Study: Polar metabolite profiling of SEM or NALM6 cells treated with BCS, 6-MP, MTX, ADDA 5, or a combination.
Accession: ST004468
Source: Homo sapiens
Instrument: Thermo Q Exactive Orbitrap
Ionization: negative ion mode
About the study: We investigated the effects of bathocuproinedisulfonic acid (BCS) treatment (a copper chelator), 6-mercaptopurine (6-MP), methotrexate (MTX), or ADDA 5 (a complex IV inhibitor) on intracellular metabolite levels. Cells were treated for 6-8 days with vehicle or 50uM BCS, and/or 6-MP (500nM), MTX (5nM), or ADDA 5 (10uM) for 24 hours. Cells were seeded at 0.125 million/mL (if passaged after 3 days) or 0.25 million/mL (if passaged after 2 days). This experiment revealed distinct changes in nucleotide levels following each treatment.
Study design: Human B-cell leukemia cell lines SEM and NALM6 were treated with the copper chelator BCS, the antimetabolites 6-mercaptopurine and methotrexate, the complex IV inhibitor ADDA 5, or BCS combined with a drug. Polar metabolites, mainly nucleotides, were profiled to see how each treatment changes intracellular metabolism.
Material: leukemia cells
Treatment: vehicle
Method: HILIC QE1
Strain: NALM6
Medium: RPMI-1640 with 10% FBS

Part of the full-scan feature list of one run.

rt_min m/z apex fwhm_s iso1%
6.41 183.078 1.8e6 8 -
6.41 342.095 1.7e6 6 -
6.41 302.052 1.7e6 3 -
6.41 217.036 1.7e6 8 -
6.41 259.046 1.7e6 5 -
6.41 277.057 1.7e6 5 -
6.41 363.039 1.7e6 5 -
6.41 350.976 1.7e6 5 20
6.41 113.025 1.6e6 19 -
6.41 229.987 1.6e6 6 -
6.41 436.046 1.5e6 6 -
6.41 152.035 1.5e6 24 -
6.41 292.068 1.5e6 5 -
6.41 154.981 1.5e6 14 -
6.41 428.078 1.5e6 11 -
6.41 150.067 1.3e6 11 -
6.41 201.982 1.3e6 11 -
6.41 330.047 1.3e6 4 -
6.41 303.036 1.3e6 11 -
6.41 155.046 1.3e6 14 -
6.41 83.014 1.3e6 22 -
6.41 377.054 1.2e6 3 -
6.41 241.021 1.2e6 5 -
6.41 246.062 1.2e6 5 -
6.41 274.026 1.2e6 4 -
6.41 165.997 1.2e6 8 -
6.41 406.068 1.2e6 5 -
6.41 181.062 1.2e6 18 -
6.41 389.074 1.2e6 12 -
6.41 276.988 1.2e6 6 -
6.41 118.015 1.2e6 24 -
6.41 361.023 1.2e6 4 -
6.41 256.047 1.1e6 6 -
6.41 248.078 1.1e6 5 -
6.41 406.045 1.1e6 5 -
6.41 353.009 1.1e6 6 -
6.41 489.008 1.1e6 6 -
6.41 320.044 1.0e6 4 -
6.41 520.959 1.0e6 6 -
6.41 72.993 9.8e5 18 -
6.41 203.020 9.7e5 8 -
6.41 199.025 9.7e5 11 -
6.41 201.052 9.6e5 18 -
6.41 227.068 9.5e5 5 -
6.41 294.055 9.2e5 4 -
6.41 181.026 9.2e5 18 -
6.41 163.052 9.1e5 13 -
6.41 180.013 9.0e5 8 -
6.41 143.035 8.8e5 19 -
6.41 229.083 8.8e5 13 -
6.41 140.036 8.7e5 19 -
6.41 332.063 8.3e5 4 -
6.41 139.051 8.2e5 13 -
6.41 291.975 8.2e5 5 -
6.41 164.059 8.1e5 14 -
6.41 320.063 8.1e5 5 -
6.41 307.970 8.0e5 6 -
6.41 413.085 7.9e5 6 -
6.41 382.064 7.6e5 3 -
6.41 291.084 7.6e5 4 -
6.41 243.051 7.6e5 8 -
6.41 688.003 7.4e5 6 -
6.41 321.047 7.2e5 6 -
6.41 73.030 7.1e5 18 -
6.41 262.058 6.9e5 3 -
6.41 334.023 6.9e5 6 -
6.41 245.039 6.9e5 4 -
6.41 161.036 6.9e5 14 -
6.41 156.030 6.7e5 13 -
6.41 132.030 6.7e5 13 -
6.41 351.012 6.5e5 5 -
6.41 285.035 6.5e5 4 -
6.41 229.959 6.4e5 12 -
6.41 214.036 6.2e5 18 -
6.41 245.078 6.0e5 10 -
6.41 244.047 5.9e5 6 -
6.41 514.031 5.9e5 8 -
6.41 193.008 5.8e5 24 -
6.41 314.052 5.7e5 6 -
6.41 234.062 5.6e5 3 -
6.41 506.000 5.5e5 5 -
6.41 115.040 5.4e5 19 -
6.41 373.023 5.3e5 6 -
6.41 284.042 5.2e5 5 -
6.41 299.999 5.2e5 4 -
6.41 263.023 5.1e5 5 -
6.41 319.068 5.0e5 6 -
6.41 253.003 5.0e5 8 -
6.41 311.089 4.9e5 8 -
6.41 385.053 4.9e5 13 -
6.41 200.057 4.8e5 24 -
6.41 243.032 4.8e5 5 -
6.41 279.036 4.7e5 8 -
6.41 104.036 4.7e5 18 -
6.41 197.031 4.6e5 8 -
6.41 105.025 4.6e5 8 -
6.41 139.023 4.6e5 37 -
6.41 154.051 4.5e5 13 -
6.49 335.017 4.1e6 5 -
6.49 493.065 4.1e6 6 -
6.49 228.997 3.7e6 5 -
6.49 323.063 3.0e6 5 -
6.49 390.037 2.9e6 5 -
6.49 88.988 2.7e6 63 -
6.49 322.003 2.4e6 6 -
6.49 278.013 1.9e6 5 -
6.49 131.018 1.8e6 6 -
6.49 100.041 1.6e6 18 -
6.49 259.046 1.6e6 5 -
6.49 242.029 1.5e6 5 -
6.49 366.971 1.5e6 24 -
6.49 289.030 1.4e6 6 -
6.49 255.233 1.4e6 6 -
6.49 243.051 1.3e6 5 -
6.49 461.076 1.3e6 5 -
6.49 126.020 1.2e6 69 -
6.49 262.057 1.2e6 5 -
6.49 123.009 1.2e6 26 -
6.49 302.052 1.1e6 5 -
6.49 122.025 1.1e6 56 -
6.49 492.069 9.7e5 6 -
6.49 431.095 9.6e5 6 28
6.49 215.020 9.1e5 13 -
6.49 144.030 8.4e5 13 -
6.49 168.013 8.1e5 24 -
6.49 229.036 7.5e5 5 -
6.49 375.075 7.3e5 5 -
6.49 248.078 7.3e5 5 -
6.49 397.042 7.2e5 4 27
6.49 307.068 6.5e5 8 -
6.49 172.033 6.4e5 10 -
6.49 201.088 5.9e5 5 -
6.49 169.008 5.8e5 30 -
6.49 158.046 5.3e5 11 -
6.49 406.993 5.2e5 10 -
6.49 182.046 5.0e5 18 -
6.49 163.077 4.8e5 11 -
6.49 170.046 4.6e5 5 -
6.49 209.057 4.5e5 5 -
6.49 241.036 4.5e5 5 -
6.49 316.068 4.4e5 6 -
6.52 169.992 5.6e6 26 -
6.52 229.987 3.6e6 3 -
6.52 350.976 3.1e6 5 -
6.52 152.989 2.9e6 14 -
6.52 110.991 2.4e6 16 -
6.52 275.980 1.8e6 3 -
6.52 228.013 1.5e6 8 24
6.52 273.977 1.3e6 3 -
6.52 85.005 1.3e6 34 -
6.52 168.984 1.2e6 26 -
6.52 122.991 1.0e6 8 -
6.52 232.974 9.4e5 3 -
6.52 303.975 8.8e5 3 -
6.52 260.993 7.9e5 5 -
6.52 205.987 6.6e5 6 -
6.52 253.003 6.4e5 5 -
6.52 196.979 6.1e5 5 -
6.52 233.982 5.8e5 4 -
6.52 245.982 5.2e5 6 -
6.52 157.124 4.9e5 18 -
6.52 177.031 4.7e5 18 -
6.52 261.982 4.7e5 5 -
6.52 357.095 4.7e5 5 -
6.60 431.078 6.0e6 8 20
6.60 270.008 3.1e6 8 12
6.60 407.065 2.5e6 4 -
6.60 586.994 2.2e6 4 24
6.60 409.044 1.9e6 10 -
6.60 257.031 1.9e6 8 -
6.60 230.067 1.8e6 8 -
6.60 320.044 1.3e6 4 -
6.60 406.044 1.3e6 4 22
6.60 549.988 9.8e5 4 -
6.60 323.043 9.6e5 8 -
6.60 129.031 7.8e5 50 -
6.60 350.073 7.4e5 8 -
6.60 406.068 6.9e5 4 -
6.60 523.133 6.2e5 8 -
6.60 563.108 6.0e5 3 -
6.60 405.048 5.8e5 5 -
6.60 286.057 5.4e5 8 -
6.60 283.265 5.2e5 26 -
6.60 233.048 5.1e5 5 -
6.60 404.066 5.0e5 10 -
6.62 390.050 1.9e6 8 21
6.62 304.049 6.5e5 8 -
6.63 151.997 1.0e6 6 -
6.63 276.988 9.7e5 8 -
6.65 206.031 3.1e6 24 -
6.65 153.067 1.7e6 10 -
6.65 189.052 1.2e6 18 -
6.65 183.041 8.8e5 11 -
6.65 222.062 6.5e5 8 -
6.65 74.025 5.9e5 53 -
6.65 131.035 5.7e5 26 -
6.67 320.063 3.7e6 8 -
6.67 403.061 2.3e6 8 -
6.67 381.080 1.4e6 8 -
6.67 382.064 1.3e6 9 -
